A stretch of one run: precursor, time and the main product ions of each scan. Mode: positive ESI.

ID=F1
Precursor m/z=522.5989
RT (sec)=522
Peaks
270.313 <3.71%> / 522.596 <100.00%>

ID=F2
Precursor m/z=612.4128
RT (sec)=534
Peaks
612.414 <100.00%>

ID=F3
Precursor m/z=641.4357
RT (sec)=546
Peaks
175.133 <4.27%> / 282.280 <4.27%> / 639.404 <7.10%>
641.433 <100.00%>

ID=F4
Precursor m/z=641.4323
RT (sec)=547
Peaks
117.090 <2.95%> / 639.409 <8.44%> / 641.433 <100.00%>

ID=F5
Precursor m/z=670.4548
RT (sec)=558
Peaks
175.136 <5.06%> / 389.253 <5.18%> / 575.500 <11.06%>
577.518 <8.36%> / 622.034 <7.53%> / 667.396 <7.00%>
668.414 <5.94%> / 670.455 <100.00%>

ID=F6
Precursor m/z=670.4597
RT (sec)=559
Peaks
575.521 <4.13%> / 577.517 <9.63%> / 670.457 <100.00%>

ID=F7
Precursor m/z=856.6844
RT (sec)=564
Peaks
184.074 <100.00%> / 185.077 <6.00%> / 283.019 <8.06%>
856.678 <16.70%>

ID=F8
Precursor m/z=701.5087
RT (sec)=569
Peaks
121.102 <5.96%> / 135.121 <8.36%> / 155.011 <7.36%>
247.242 <6.81%> / 265.253 <18.13%> / 339.295 <7.91%>
601.522 <6.86%> / 602.519 <4.51%> / 603.536 <90.58%>
604.537 <42.16%> / 605.548 <20.73%> / 606.545 <9.81%>
699.480 <100.00%> / 699.975 <77.73%>

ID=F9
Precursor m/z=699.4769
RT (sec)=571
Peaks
95.087 <4.26%> / 265.251 <9.42%> / 267.266 <4.67%>
339.291 <6.35%> / 419.257 <3.77%> / 505.333 <4.79%>
577.522 <9.01%> / 599.493 <6.35%> / 601.525 <7.21%>
602.519 <4.34%> / 603.535 <51.66%> / 604.539 <31.08%>
605.550 <11.02%> / 699.476 <100.00%>

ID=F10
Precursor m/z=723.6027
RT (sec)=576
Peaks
120.968 <1.94%> / 603.529 <8.75%> / 604.541 <2.72%>
605.541 <3.09%> / 625.517 <8.49%> / 626.517 <6.23%>
627.521 <3.20%> / 721.487 <1.84%> / 723.603 <100.00%>

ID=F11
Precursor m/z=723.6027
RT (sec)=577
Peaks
120.968 <3.98%> / 441.238 <2.82%> / 603.533 <12.67%>
604.544 <6.87%> / 605.540 <4.54%> / 625.519 <12.24%>
626.522 <6.73%> / 721.472 <4.64%> / 723.603 <100.00%>

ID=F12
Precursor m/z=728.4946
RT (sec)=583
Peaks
184.072 <9.09%> / 389.252 <5.59%> / 447.291 <4.51%>
505.339 <3.12%> / 603.536 <3.44%> / 605.544 <3.09%>
621.415 <4.51%> / 627.531 <5.28%> / 631.568 <7.26%>
632.565 <6.15%> / 725.516 <4.44%> / 728.498 <100.00%>

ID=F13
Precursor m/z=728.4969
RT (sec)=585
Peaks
117.091 <3.94%> / 157.099 <3.64%> / 184.074 <5.65%>
367.320 <4.21%> / 393.297 <13.26%> / 394.300 <3.64%>
447.291 <3.18%> / 505.339 <3.41%> / 605.545 <3.18%>
631.492 <3.26%> / 631.567 <12.88%> / 632.569 <4.85%>
679.465 <3.26%> / 728.497 <100.00%>

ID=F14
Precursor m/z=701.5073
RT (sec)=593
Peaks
155.012 <10.43%> / 247.241 <4.38%> / 265.252 <20.56%>
266.255 <5.62%> / 339.290 <13.93%> / 340.297 <5.08%>
600.505 <7.43%> / 601.519 <10.21%> / 602.527 <7.65%>
603.534 <100.00%> / 604.541 <44.38%> / 605.544 <21.08%>
606.555 <8.44%> / 699.471 <4.86%>

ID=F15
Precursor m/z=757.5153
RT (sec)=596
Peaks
184.074 <100.00%> / 185.077 <4.06%> / 755.455 <4.46%>
757.517 <77.83%>

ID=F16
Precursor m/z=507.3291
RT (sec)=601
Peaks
507.329 <100.00%>

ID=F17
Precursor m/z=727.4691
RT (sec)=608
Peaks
120.966 <4.32%> / 603.530 <3.04%> / 604.531 <13.64%>
605.548 <9.11%> / 606.554 <3.43%> / 626.521 <9.00%>
627.530 <8.22%> / 628.537 <7.67%> / 631.563 <19.86%>
704.468 <4.09%> / 704.976 <4.28%> / 724.507 <3.89%>
725.507 <7.67%> / 727.472 <100.00%>

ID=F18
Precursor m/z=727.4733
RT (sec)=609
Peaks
120.966 <11.82%> / 184.073 <5.80%> / 604.536 <12.95%>
605.545 <14.49%> / 606.550 <3.99%> / 626.533 <6.25%>
627.533 <10.24%> / 628.529 <7.43%> / 631.564 <15.71%>
632.568 <8.06%> / 704.493 <4.12%> / 724.503 <8.83%>
725.507 <6.34%> / 727.470 <100.00%>

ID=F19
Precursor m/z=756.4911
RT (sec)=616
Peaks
184.074 <85.60%> / 185.076 <4.88%> / 733.966 <3.68%>
756.491 <100.00%>

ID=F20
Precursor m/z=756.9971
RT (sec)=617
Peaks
87.042 <5.14%> / 184.074 <81.89%> / 185.073 <4.19%>
200.120 <4.70%> / 533.330 <3.60%> / 591.379 <3.56%>
733.496 <7.12%> / 733.986 <3.67%> / 734.484 <3.49%>
755.445 <7.34%> / 756.994 <100.00%>

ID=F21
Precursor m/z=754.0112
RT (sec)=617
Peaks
87.044 <22.34%> / 184.074 <100.00%> / 417.248 <19.36%>
475.287 <24.89%> / 579.534 <51.07%> / 580.531 <31.27%>
631.562 <25.32%> / 653.547 <33.40%> / 654.557 <16.17%>
733.991 <21.28%> / 751.495 <17.44%>

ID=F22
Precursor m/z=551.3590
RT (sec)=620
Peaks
282.278 <4.26%> / 296.266 <4.15%> / 494.004 <4.93%>
551.356 <100.00%>

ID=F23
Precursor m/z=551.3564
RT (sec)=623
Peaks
550.572 <4.53%> / 550.630 <28.88%> / 551.356 <100.00%>
551.637 <13.67%> / 551.700 <7.26%>

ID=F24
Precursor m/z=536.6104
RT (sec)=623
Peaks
282.282 <7.84%> / 363.788 <4.43%> / 536.613 <100.00%>

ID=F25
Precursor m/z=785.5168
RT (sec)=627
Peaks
184.074 <100.00%> / 185.078 <4.82%> / 785.514 <18.32%>

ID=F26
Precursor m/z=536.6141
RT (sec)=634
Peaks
282.281 <18.29%> / 299.303 <5.56%> / 381.805 <4.60%>
426.792 <5.67%> / 536.612 <100.00%>

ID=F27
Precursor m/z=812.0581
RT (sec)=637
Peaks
146.982 <6.43%> / 184.074 <100.00%> / 185.076 <5.28%>
533.328 <4.58%>

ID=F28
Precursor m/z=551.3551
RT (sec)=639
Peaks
550.632 <22.58%> / 551.354 <100.00%> / 551.631 <10.91%>

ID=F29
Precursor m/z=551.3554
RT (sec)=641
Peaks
494.000 <4.27%> / 548.611 <3.38%> / 551.355 <100.00%>

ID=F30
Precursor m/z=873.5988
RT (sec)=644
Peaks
157.104 <4.13%> / 175.133 <3.15%> / 184.074 <3.76%>
389.249 <3.90%> / 447.286 <3.26%> / 505.332 <4.35%>
575.506 <7.21%> / 603.534 <5.36%> / 679.467 <6.09%>
737.502 <5.33%> / 796.527 <3.54%> / 870.713 <3.20%>
871.742 <4.32%> / 873.602 <100.00%>

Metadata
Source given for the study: food metagenome
Mass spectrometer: maXis
Setting: solid material, frozen
Material: Cheese_cow_semi_hard_or_soft
Extract: ethanol-water (19:1)
Method: C18 reverse phase UHPLC, ESI positive, Bruker maXis impact HD
Title: GFOP - Food - Beverage - Data set 1
MassIVE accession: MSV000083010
